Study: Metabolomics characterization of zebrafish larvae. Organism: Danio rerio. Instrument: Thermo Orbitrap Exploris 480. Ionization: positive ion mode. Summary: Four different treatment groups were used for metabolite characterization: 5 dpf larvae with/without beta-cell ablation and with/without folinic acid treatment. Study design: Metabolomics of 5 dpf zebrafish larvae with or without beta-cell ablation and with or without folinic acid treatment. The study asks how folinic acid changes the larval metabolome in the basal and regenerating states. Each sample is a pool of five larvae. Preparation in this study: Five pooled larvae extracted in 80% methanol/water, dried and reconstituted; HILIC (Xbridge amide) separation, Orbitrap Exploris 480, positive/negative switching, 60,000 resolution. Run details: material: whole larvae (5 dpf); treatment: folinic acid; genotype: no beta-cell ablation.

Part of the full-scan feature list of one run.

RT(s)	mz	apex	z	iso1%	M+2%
413	158.117	6.6e4	-	-	-
413	277.097	6.4e4	-	-	-
414	163.098	1.7e5	-	-	-
414	288.112	1.3e5	-	-	-
415	306.081	4.5e5	-	-	-
415	203.139	3.3e5	-	-	-
415	311.098	2.8e5	-	-	-
415	132.097	2.4e5	-	-	-
415	134.106	1.4e5	-	-	-
415	175.071	1.1e5	-	-	-
415	290.120	1.0e5	1	30	-
415	374.229	1.0e5	-	-	-
415	203.086	9.3e4	-	-	-
415	322.055	9.3e4	-	-	-
415	199.144	9.0e4	-	-	-
415	186.039	8.8e4	-	-	-
415	228.129	7.9e4	-	-	-
415	177.078	6.4e5	-	-	-
415	110.071	3.7e5	-	-	-
415	224.092	2.8e5	-	-	-
415	475.277	2.3e5	-	-	-
415	158.129	1.7e5	-	-	-
415	167.070	1.5e5	-	-	-
415	326.208	1.4e5	-	-	-
415	334.128	1.3e5	-	-	-
415	92.110	1.3e5	-	-	-
415	151.075	1.3e5	-	-	-
415	204.028	1.2e5	-	-	-
415	461.261	1.1e5	-	-	-
415	330.141	9.9e4	-	-	-
415	307.177	9.8e4	-	-	-
415	176.075	8.6e4	-	-	-
415	894.982	8.5e4	-	-	-
415	175.062	7.6e4	-	-	-
415	332.085	7.3e4	-	-	-
415	199.059	6.9e4	-	-	-
415	102.091	6.8e4	-	-	-
415	230.139	6.8e4	-	-	-
415	371.083	6.6e4	-	-	-
416	431.250	4.5e5	1	23	-
416	99.079	2.2e5	-	-	-
416	357.114	1.3e5	-	-	-
416	385.183	1.3e5	-	-	-
416	306.049	1.2e5	-	-	-
416	498.243	1.1e5	-	-	-
416	224.125	1.0e5	-	-	-
416	153.077	7.9e4	-	-	-
416	95.060	7.8e4	-	-	-
416	113.071	7.3e4	-	-	-
417	256.141	2.4e5	-	-	-
417	120.066	1.0e5	-	-	-
418	236.043	5.7e5	-	-	-
418	82.053	4.5e5	-	-	-
418	363.153	1.8e5	-	-	-
418	316.161	1.4e5	-	-	-
418	574.287	1.1e5	-	-	-
418	395.168	9.6e4	-	-	-
418	360.213	8.4e4	-	-	-
420	278.065	3.9e5	-	-	-
420	221.073	2.3e5	-	-	-
420	501.193	1.8e5	-	-	-
420	417.150	1.5e5	-	-	-
420	244.093	1.3e5	-	-	-
420	334.223	1.2e5	-	-	-
420	292.044	1.1e5	-	-	-
420	242.186	6.9e4	-	-	-
420	437.189	3.6e5	-	-	-
420	196.083	2.8e5	-	-	-
420	241.106	1.7e5	-	-	-
420	222.098	1.5e5	-	-	-
420	102.128	6.4e4	-	-	-
421	276.071	5.5e5	-	-	-
421	247.058	4.9e5	-	-	-
421	208.047	4.7e5	-	-	-
421	156.072	4.6e5	-	-	-
421	260.076	3.4e5	-	-	-
421	210.062	3.1e5	-	-	-
421	194.067	2.4e5	-	-	-
421	148.043	1.1e5	-	-	-
421	151.058	9.8e4	-	-	-
421	95.060	9.7e4	-	-	-
422	235.178	3.2e5	-	-	-
422	233.186	2.3e5	-	-	-
422	379.170	1.5e5	-	-	-
422	166.053	1.3e5	-	-	-
422	414.140	1.3e5	-	-	-
422	135.028	9.6e4	-	-	-
422	102.055	7.6e4	-	-	-
422	85.076	3.6e5	-	-	-
422	450.133	1.4e5	-	-	-
422	249.181	8.1e4	-	-	-
424	99.055	3.7e5	-	-	-
424	273.121	3.7e5	-	-	-
424	153.055	3.0e5	-	-	-
424	162.076	1.8e5	-	-	-
424	177.055	8.5e4	-	-	-
424	326.207	7.0e4	-	-	-
424	236.163	4.0e5	-	-	-
424	149.060	3.3e5	-	-	-
424	346.055	1.1e5	-	-	-
425	261.181	6.5e5	-	-	-
425	295.129	3.8e5	-	-	-
425	296.084	3.7e5	-	-	-
425	262.176	3.1e5	-	-	-
425	183.078	2.2e5	-	-	-
425	378.224	1.3e5	-	-	-
425	95.060	8.8e4	-	-	-
426	280.049	9.5e4	-	-	-
426	361.140	5.7e5	-	-	-
426	124.100	2.4e5	-	-	-
426	352.103	1.9e5	-	-	-
426	286.108	1.4e5	-	-	-
426	300.108	1.3e5	-	-	-
426	406.111	1.3e5	-	-	-
426	91.054	8.3e4	-	-	-
427	82.053	4.1e5	-	-	-
428	262.165	6.7e5	-	-	-
428	110.071	6.0e5	-	-	-
428	148.004	5.9e5	-	-	-
428	840.189	5.0e5	-	-	-
428	150.112	3.3e5	-	-	-
428	839.187	2.6e5	-	-	-
428	107.049	1.7e5	-	-	-
428	334.140	1.7e5	-	-	-
428	344.182	1.2e5	-	-	-
428	512.308	1.0e5	-	-	-
428	193.072	9.2e4	-	-	-
428	360.213	8.8e4	-	-	-
428	202.072	8.4e4	-	-	-
428	175.119	8.2e4	-	-	-
428	146.165	7.8e4	-	-	-
428	137.060	6.9e4	-	-	-
428	838.183	6.7e4	-	-	-
428	77.091	3.8e5	-	-	-
429	557.126	6.0e5	1	24	15
429	141.066	5.9e5	-	-	-
429	119.049	5.9e5	1	13	-
429	85.076	4.2e5	-	-	-
429	192.109	3.2e5	-	-	-
429	682.140	3.2e5	-	-	-
429	807.154	1.8e5	-	-	-
429	89.107	1.5e5	-	-	-
429	223.108	1.4e5	-	-	-
429	295.165	1.0e5	-	-	-
429	509.144	9.3e4	-	-	-
429	253.118	8.7e4	-	-	-
429	199.144	8.1e4	-	-	-
429	95.049	7.9e4	-	-	-
429	269.211	7.1e4	-	-	-
429	195.123	7.0e4	-	-	-
429	127.019	6.8e4	-	-	-
430	163.098	4.3e5	-	-	-
430	158.154	2.6e5	-	-	-
430	197.103	2.4e5	-	-	-
430	196.119	2.2e5	-	-	-
430	127.021	1.7e5	-	-	-
430	112.051	1.1e5	-	-	-
430	202.108	1.1e5	-	-	-
430	122.081	9.2e4	-	-	-
430	108.011	7.7e4	-	-	-
430	239.106	4.2e5	-	-	-
430	253.032	1.8e5	-	-	-
430	277.103	8.2e4	-	-	-
430	562.251	8.1e4	-	-	-
430	564.230	7.9e4	-	-	-
431	122.093	2.3e5	-	-	-
431	76.088	1.6e5	-	-	-
432	796.172	5.7e5	-	-	-
432	249.115	4.3e5	-	-	-
432	134.056	3.9e5	-	-	-
432	319.100	3.5e5	-	-	-
432	378.134	2.9e5	-	-	-
432	281.113	2.8e5	-	-	-
432	795.170	2.8e5	-	-	-
432	288.075	2.5e5	-	-	-
432	260.161	2.4e5	-	-	-
432	301.090	2.3e5	-	-	-
432	176.055	2.2e5	-	-	-
432	555.824	2.2e5	2	43	-
432	263.087	2.1e5	-	-	-
432	205.120	1.9e5	-	-	-
432	552.106	1.8e5	-	-	-
432	358.136	1.6e5	-	-	-
432	205.071	1.5e5	-	-	-
432	252.073	1.5e5	-	-	-
432	233.077	1.2e5	-	-	-
432	493.130	1.2e5	-	-	-
432	304.114	1.1e5	-	-	-
432	302.211	1.1e5	-	-	-
432	335.092	1.0e5	-	-	-
432	134.045	8.2e4	-	-	-
432	304.010	7.9e4	-	-	-
432	822.229	7.8e4	-	-	-
432	316.187	7.5e4	-	-	-
432	415.605	7.2e4	-	-	-
432	257.128	6.6e4	-	-	-
432	305.108	6.4e4	-	-	-
432	199.044	5.4e5	-	-	-
432	347.094	4.4e5	-	-	-
432	475.240	4.2e5	1	20	-
